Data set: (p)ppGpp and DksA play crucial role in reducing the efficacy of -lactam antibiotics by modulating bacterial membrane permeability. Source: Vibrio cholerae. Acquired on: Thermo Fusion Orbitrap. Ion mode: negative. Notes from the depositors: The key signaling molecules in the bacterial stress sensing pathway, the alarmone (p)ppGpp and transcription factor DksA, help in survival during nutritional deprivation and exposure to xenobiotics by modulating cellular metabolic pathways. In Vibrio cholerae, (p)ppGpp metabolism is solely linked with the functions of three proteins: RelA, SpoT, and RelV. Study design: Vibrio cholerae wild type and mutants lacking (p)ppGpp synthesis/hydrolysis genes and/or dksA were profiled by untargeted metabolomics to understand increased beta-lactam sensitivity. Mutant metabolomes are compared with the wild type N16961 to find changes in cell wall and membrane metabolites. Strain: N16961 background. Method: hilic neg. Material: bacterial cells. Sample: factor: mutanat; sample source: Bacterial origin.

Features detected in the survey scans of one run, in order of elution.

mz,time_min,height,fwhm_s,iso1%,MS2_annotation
920.5492,7.54,6.8e4,14,66,
304.9590,7.54,6.4e4,27,-,
897.5314,7.54,5.8e4,27,-,
141.0168,7.56,1.1e8,34,4,
305.0232,7.56,3.7e7,30,8,
223.0200,7.56,1.9e7,32,7,
410.9875,7.56,7.2e5,34,10,
124.0015,7.56,2.5e5,25,-,
141.4636,7.56,2.2e5,11,-,
140.5720,7.56,2.1e5,11,-,
698.5003,7.56,1.5e5,23,-,
891.5279,7.56,1.4e5,18,58,
306.4464,7.56,7.1e4,9,-,
995.0429,7.56,6.7e4,14,61,
385.0072,7.56,6.5e4,9,-,
947.0332,7.56,6.5e4,29,-,
710.4808,7.56,6.2e4,27,-,
345.0157,7.59,2.1e6,34,-,
263.0127,7.59,1.8e6,35,-,
403.0002,7.59,1.0e6,7,12,
485.0033,7.59,9.8e5,7,13,
567.0064,7.59,9.3e5,7,16,
649.0096,7.59,7.0e5,7,17,
116.9723,7.59,3.9e5,37,-,
731.0130,7.59,3.9e5,7,-,
918.9807,7.59,1.5e5,7,-,
836.9775,7.59,1.3e5,7,-,
895.0190,7.59,9.2e4,5,-,
664.9841,7.59,9.0e4,9,-,
634.9939,7.59,9.0e4,7,-,
910.9941,7.59,6.1e4,7,-,
320.9971,7.62,9.6e5,7,8,
99.0062,7.62,6.7e5,39,3,
181.0094,7.62,5.4e5,34,4,
360.9897,7.62,2.6e5,7,9,
590.9677,7.62,1.9e5,7,18,
442.9927,7.62,1.9e5,7,-,
672.9710,7.62,1.8e5,7,-,
238.9941,7.62,1.7e5,9,-,
754.9744,7.62,1.6e5,7,-,
524.9959,7.62,1.3e5,7,-,
508.9645,7.62,1.3e5,7,-,
552.9911,7.62,1.2e5,5,-,
470.9876,7.62,1.1e5,7,-,
388.9843,7.62,1.0e5,7,-,
306.9816,7.62,6.9e4,7,-,
246.9813,7.65,2.6e5,9,-,
328.9844,7.65,2.2e5,9,-,
278.9867,7.65,1.5e5,12,-,
426.9615,7.65,8.6e4,7,-,
125.0431,7.65,7.6e4,7,-,
450.9800,7.65,6.9e4,11,-,
141.0393,7.65,6.5e4,32,-,
262.9553,7.71,7.3e4,41,8,
134.0471,7.77,8.1e4,37,6,C5H4N5-
96.9696,8.45,1.9e5,842,-,H2O4P-
145.0981,8.51,1.1e6,12,6,
227.1014,8.51,8.1e4,12,11,
173.1043,8.60,2.6e5,14,7,C6H14N4O2 [M-H]-
121.0293,9.28,6.1e4,37,-,
122.0246,10.54,6.3e4,179,-,
121.0293,11.96,6.4e4,177,-,
122.0246,12.05,7.2e4,223,-,
89.0242,12.38,5.8e4,41,-,
121.0293,12.88,6.2e4,80,-,
201.0255,14.56,6.9e4,493,-,
89.0242,14.73,6.4e4,181,-,C3H5O3-
116.9723,14.76,6.4e4,23,-,
122.0246,14.93,6.9e4,44,-,
116.9723,15.78,5.8e4,16,-,
122.0246,16.04,7.5e4,290,-,
116.9723,16.04,5.9e4,21,-,
89.0242,16.59,5.9e4,65,-,
116.9723,16.74,5.9e4,31,-,
217.0031,16.80,1.3e5,592,-,
116.9723,17.03,6.0e4,19,-,
116.9723,17.52,6.1e4,21,-,
111.0198,18.97,9.9e4,755,-,
89.0242,19.00,6.6e4,157,-,
297.1531,19.38,3.2e5,9,16,C16H25O3S-
265.1481,19.38,6.3e4,9,19,
311.1688,19.41,9.5e5,9,18,C17H27O3S-
325.1845,19.44,8.6e5,9,19,
279.2331,19.44,1.1e5,9,21,
255.2331,19.47,1.0e6,11,19,
281.2488,19.47,1.8e5,11,21,
339.2001,19.47,1.7e5,9,21,
283.2644,19.53,9.1e5,12,19,
227.0049,19.53,1.1e5,619,6,
166.9836,19.56,1.4e5,658,-,
121.0293,19.77,6.2e4,178,-,
134.8945,20.24,6.8e4,53,-,
135.9208,21.66,6.1e4,73,-,
197.8079,22.22,7.4e4,71,-,
128.9594,22.42,7.0e4,23,-,
